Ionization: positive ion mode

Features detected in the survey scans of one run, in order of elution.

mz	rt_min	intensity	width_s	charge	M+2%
140.995	12.52	2.6e1	5	-	-
111.521	12.53	3.6e1	13	-	-
433.236	12.53	1.4e1	3	-	-
539.420	12.53	1.0e1	5	-	-
186.985	12.54	2.0e1	3	-	-
201.014	12.54	1.4e1	5	-	-
141.961	12.55	5.8e1	24	-	-
184.988	12.55	3.7e1	19	-	-
112.518	12.55	2.2e1	7	-	-
101.510	12.55	1.3e1	7	-	-
100.015	12.57	1.6e1	5	-	-
156.987	12.57	1.0e1	6	-	-
241.887	12.57	2.7e1	6	-	-
102.097	12.59	1.1e1	5	-	-
512.423	12.60	4.7e1	7	-	-
451.383	12.60	2.2e1	6	-	-
143.964	12.61	4.8e1	21	-	-
158.963	12.61	3.2e1	10	-	-
112.520	12.61	2.4e1	11	-	-
101.074	12.61	1.3e1	4	-	-
125.971	12.61	1.2e1	4	-	-
115.968	12.62	3.0e1	21	-	-
145.955	12.63	1.8e1	9	-	-
517.375	12.64	2.5e1	4	-	-
341.371	12.64	1.5e1	4	-	-
524.312	12.65	1.1e1	3	-	-
110.021	12.66	3.2e1	9	-	-
430.341	12.66	1.5e1	5	-	-
482.414	12.66	1.4e1	5	-	-
158.008	12.66	1.3e1	8	-	-
473.351	12.67	4.8e1	17	-	-
452.392	12.67	2.2e1	5	-	-
165.986	12.67	1.5e1	6	-	-
139.992	12.68	5.9e1	23	-	-
245.887	12.68	1.0e1	4	-	-
468.398	12.68	5.8e1	13	1	-
112.517	12.68	2.6e1	4	-	-
100.013	12.68	1.4e1	2	-	-
182.973	12.70	3.3e1	5	-	-
140.998	12.72	2.4e1	10	-	-
184.992	12.73	4.2e1	9	-	-
424.369	12.73	2.8e1	7	-	-
112.967	12.73	1.2e1	7	-	-
142.993	12.73	1.1e1	6	-	-
144.988	12.73	1.0e1	3	-	-
158.963	12.74	2.5e1	6	-	-
140.960	12.74	1.7e1	5	-	-
101.508	12.74	1.4e1	10	-	-
340.359	12.76	5.2e1	3	-	-
100.013	12.77	2.0e1	5	-	-
145.958	12.77	1.8e1	4	-	-
243.894	12.79	2.7e1	6	-	-
468.403	12.79	3.2e1	3	-	-
165.996	12.79	1.7e1	4	-	-
452.399	12.80	2.2e1	3	-	-
130.969	12.80	1.2e1	13	-	-
111.522	12.81	4.2e1	19	-	-
158.967	12.81	3.5e1	9	-	-
110.019	12.81	3.4e1	9	-	-
241.889	12.81	2.0e1	7	-	-
424.376	12.82	3.2e1	4	-	-
313.921	12.82	1.4e1	5	-	-
385.297	12.83	3.9e1	6	1	-
144.982	12.83	1.0e1	4	-	-
140.995	12.84	2.9e1	3	-	-
223.993	12.84	1.4e1	4	-	-
117.964	12.84	1.2e1	5	-	-
100.012	12.84	2.1e1	14	-	-
407.345	12.85	3.0e1	7	-	-
408.378	12.86	3.2e1	3	-	-
101.010	12.86	1.1e1	6	-	-
140.958	12.88	1.4e1	5	-	-
385.301	12.91	3.8e1	7	-	-
491.284	12.91	3.1e1	7	-	-
468.403	12.92	2.5e1	4	-	-
394.357	12.92	2.1e1	12	-	-
128.955	12.92	1.3e1	8	-	-
156.988	12.92	1.3e1	4	-	-
139.990	12.93	6.1e1	18	-	-
144.986	12.93	1.2e1	7	-	-
125.969	12.93	1.2e1	3	-	-
565.221	12.94	2.3e1	6	-	-
563.217	12.94	1.7e1	7	-	-
509.295	12.95	5.8e1	11	-	-
452.402	12.95	2.0e1	6	-	-
142.991	12.95	1.5e1	4	-	-
101.075	12.95	1.5e1	11	-	-
341.371	12.95	1.5e1	4	-	-
350.335	12.95	1.2e1	6	-	-
566.220	12.96	1.1e1	4	-	-
340.362	12.97	3.7e1	7	-	-
113.969	12.98	3.4e1	10	-	-
110.020	12.98	2.6e1	18	-	-
223.994	12.98	2.2e1	4	-	-
567.226	12.98	1.1e1	4	-	-
562.196	12.98	9.2e0	6	-	-
142.998	12.98	9.2e0	3	-	-
113.017	12.99	2.6e1	23	-	-
140.955	12.99	1.2e1	5	-	-
101.013	12.99	1.2e1	4	-	-
465.216	12.99	1.0e1	3	-	-
137.968	13.00	1.0e1	6	-	-
491.277	13.02	2.4e1	3	-	-
531.282	13.02	2.0e1	6	-	-
385.292	13.03	2.5e1	4	-	-
140.996	13.04	2.9e1	13	-	-
143.961	13.05	4.9e1	20	-	-
138.983	13.05	1.7e1	7	-	-
115.967	13.06	3.0e1	35	-	-
100.011	13.06	2.0e1	5	-	-
101.508	13.06	1.3e1	14	-	-
711.464	13.06	1.5e1	6	-	-
570.471	13.07	2.4e1	6	-	-
145.957	13.07	2.3e1	15	-	-
531.413	13.07	2.1e1	5	-	-
165.988	13.07	1.8e1	9	-	-
125.969	13.07	1.4e1	5	-	-
549.416	13.07	1.1e1	5	-	-
340.371	13.08	3.6e1	4	-	-
223.991	13.08	2.2e1	6	-	-
567.202	13.08	1.2e1	5	-	-
341.360	13.09	1.4e1	5	-	-
184.993	13.11	5.2e1	11	-	-
113.967	13.11	3.1e1	22	-	-
113.019	13.11	2.5e1	3	-	-
100.015	13.11	2.0e1	11	-	-
117.964	13.11	1.4e1	7	-	-
353.277	13.11	1.3e1	5	-	-
509.291	13.12	4.1e1	7	-	-
182.968	13.12	3.3e1	10	-	-
241.889	13.12	2.4e1	9	-	-
385.293	13.12	1.7e1	4	-	-
153.968	13.12	1.2e1	6	-	-
256.920	13.12	1.0e1	3	-	-
186.979	13.13	2.7e1	3	-	-
143.965	13.14	4.2e1	10	-	-
279.209	13.14	1.1e1	4	-	-
154.971	13.16	2.4e1	5	-	-
488.174	13.16	1.7e1	2	-	-
101.073	13.17	1.6e1	18	-	-
527.452	13.17	1.3e1	3	-	-
269.182	13.17	1.0e1	4	-	-
241.893	13.19	2.5e1	3	-	-
101.510	13.19	1.1e1	6	-	-
457.244	13.20	3.5e1	5	-	-
436.257	13.20	2.4e1	3	-	-
491.184	13.21	6.0e1	4	-	-
158.964	13.21	2.5e1	7	-	-
110.023	13.21	2.4e1	5	-	-
284.924	13.21	1.0e1	5	-	-
111.521	13.22	5.2e1	39	-	-
589.091	13.22	1.0e1	5	-	-
144.990	13.23	1.3e1	5	-	-
339.294	13.23	1.2e1	6	-	-
492.169	13.23	1.2e1	3	-	-
526.446	13.24	2.2e1	6	-	-
229.143	13.24	1.0e1	4	-	-
263.243	13.25	5.0e1	5	-	-
457.242	13.25	3.3e1	8	-	-
114.018	13.25	1.0e1	3	-	-
155.012	13.26	1.2e1	4	-	-
263.238	13.27	4.6e1	10	-	-
482.400	13.27	2.2e1	5	-	-
593.089	13.27	1.0e1	10	-	-
184.990	13.28	4.8e1	12	-	-
110.020	13.28	3.2e1	6	-	-
154.976	13.28	1.9e1	4	-	-
489.173	13.28	2.9e1	15	-	-
100.012	13.28	1.3e1	7	-	-
491.179	13.29	5.2e1	7	1	-
869.502	13.29	3.6e1	10	-	-
593.099	13.31	1.6e1	4	-	-
243.889	13.32	3.1e1	11	-	-
113.015	13.32	2.1e1	3	-	-
143.963	13.33	5.3e1	17	-	-
493.169	13.33	2.8e1	5	-	-
245.893	13.33	1.5e1	3	-	-
144.990	13.33	1.0e1	4	-	-
100.013	13.34	2.3e1	15	-	-
256.913	13.35	1.2e1	8	-	-
458.244	13.35	1.0e1	7	-	-
145.962	13.36	1.8e1	5	-	-
241.889	13.37	2.4e1	11	-	-
436.260	13.37	1.9e1	4	-	-
117.956	13.37	1.1e1	5	-	-
125.966	13.37	1.0e1	5	-	-
243.891	13.38	3.4e1	11	-	-
113.017	13.38	2.8e1	4	-	-
137.968	13.38	1.3e1	4	-	-
112.519	13.39	3.1e1	15	-	-
165.991	13.39	1.8e1	7	-	-
482.402	13.39	1.6e1	7	-	-
140.997	13.41	3.4e1	36	-	-
149.027	13.41	1.3e1	4	-	-
184.990	13.42	4.6e1	4	-	-
113.018	13.43	2.9e1	8	-	-
435.255	13.45	4.0e1	9	-	-
418.257	13.45	2.1e1	5	-	-
117.970	13.45	1.3e1	4	-	-
101.013	13.45	9.7e0	4	-	-
